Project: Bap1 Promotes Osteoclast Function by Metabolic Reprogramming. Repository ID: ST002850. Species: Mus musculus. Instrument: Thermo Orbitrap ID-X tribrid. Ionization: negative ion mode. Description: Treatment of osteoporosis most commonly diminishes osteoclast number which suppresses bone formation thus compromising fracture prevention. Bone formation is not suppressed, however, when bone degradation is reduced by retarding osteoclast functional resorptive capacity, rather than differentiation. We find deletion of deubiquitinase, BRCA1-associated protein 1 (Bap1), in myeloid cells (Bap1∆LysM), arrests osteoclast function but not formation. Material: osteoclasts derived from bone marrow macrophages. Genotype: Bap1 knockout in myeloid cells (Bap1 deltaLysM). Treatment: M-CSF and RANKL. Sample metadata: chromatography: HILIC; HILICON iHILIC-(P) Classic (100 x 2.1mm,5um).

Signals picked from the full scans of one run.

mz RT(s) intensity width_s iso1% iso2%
172.063 224 3.7e3 57 - -
230.115 224 3.7e3 12 - -
132.057 224 3.3e3 44 - -
142.041 224 3.3e3 75 - -
134.897 224 3.2e3 34 - -
156.066 224 3.2e3 43 - -
247.061 224 2.9e3 60 - -
399.077 224 2.9e3 12 - -
77.014 224 2.7e3 28 - -
75.763 224 2.7e3 12 - -
543.139 224 2.4e3 7 - -
80.975 224 2.3e3 96 - -
136.893 224 2.2e3 14 - -
328.168 224 2.0e3 57 - -
291.145 224 1.9e3 45 - -
184.061 224 1.8e3 19 - -
125.024 224 1.8e3 17 - -
166.064 226 4.2e4 7 - -
170.997 226 1.6e4 66 - -
237.125 226 1.3e4 73 23 -
173.497 226 1.3e4 9 - -
304.047 226 1.2e4 12 - -
329.152 226 1.1e4 21 26 32
96.977 226 9.8e3 16 - -
330.069 226 9.8e3 10 - -
130.090 226 9.1e3 7 - -
137.036 226 8.6e3 86 - -
306.077 226 8.1e3 46 - -
535.153 226 7.9e3 9 - -
221.155 226 6.9e3 71 - -
132.030 226 6.1e3 66 - -
230.138 226 5.9e3 19 - -
306.044 226 5.8e3 12 - -
397.080 226 5.7e3 10 - -
347.000 226 4.5e3 12 - -
348.997 226 4.2e3 10 - -
182.057 226 4.2e3 28 - -
331.162 226 3.9e3 10 - -
161.045 226 3.5e3 21 - -
175.047 226 3.4e3 14 - -
417.180 226 3.3e3 24 - -
245.103 226 3.2e3 48 - -
75.763 226 3.1e3 14 - -
69.009 226 2.9e3 46 - -
144.057 226 2.6e3 35 - -
127.897 226 2.6e3 28 - -
178.054 226 2.2e3 24 - -
248.080 226 2.2e3 21 - -
257.240 226 2.2e3 47 - -
133.051 226 2.1e3 39 - -
449.025 226 2.0e3 17 - -
84.028 226 1.9e3 39 - -
426.286 228 3.0e4 9 24 -
267.083 228 2.9e4 10 - -
400.263 228 2.8e4 9 20 30
274.062 228 1.6e4 14 - -
642.319 228 1.6e4 14 36 64
506.168 228 1.6e4 9 - -
267.085 228 1.4e4 14 - -
378.232 228 1.2e4 9 - -
134.074 228 1.1e4 12 - -
148.007 228 9.5e3 35 - -
387.079 228 9.5e3 21 - -
281.249 228 8.2e3 98 - -
303.060 228 8.0e3 17 - -
236.105 228 7.6e3 69 - -
238.085 228 7.5e3 10 - -
178.064 228 7.2e3 9 - -
141.021 228 4.9e3 35 - -
811.384 228 4.6e3 10 - -
291.210 228 4.6e3 24 - -
98.968 228 4.2e3 17 - -
303.064 228 3.8e3 16 - -
293.070 228 3.6e3 16 - -
136.071 228 3.6e3 12 - -
638.427 228 3.6e3 19 - -
407.292 228 3.5e3 7 - -
187.061 228 3.0e3 19 - -
131.957 228 2.7e3 64 - -
297.244 228 2.7e3 30 - -
131.084 228 2.7e3 12 - -
215.056 228 2.6e3 41 - -
398.283 228 2.3e3 7 - -
188.093 228 2.1e3 23 - -
172.028 228 2.1e3 24 - -
171.114 228 2.1e3 12 - -
198.061 228 1.6e3 14 - -
130.957 229 4.0e4 38 - -
135.030 229 1.4e4 12 - -
276.059 229 1.2e4 14 - -
173.495 229 1.1e4 46 - -
242.044 229 1.0e4 51 - -
130.084 229 4.8e3 10 - -
508.163 229 3.6e3 10 - -
239.140 229 3.3e3 24 - -
207.051 229 3.2e3 19 - -
149.047 229 3.0e3 21 - -
68.014 231 1.2e4 91 - -
297.193 231 1.1e4 12 - -
387.079 231 6.4e3 10 - -
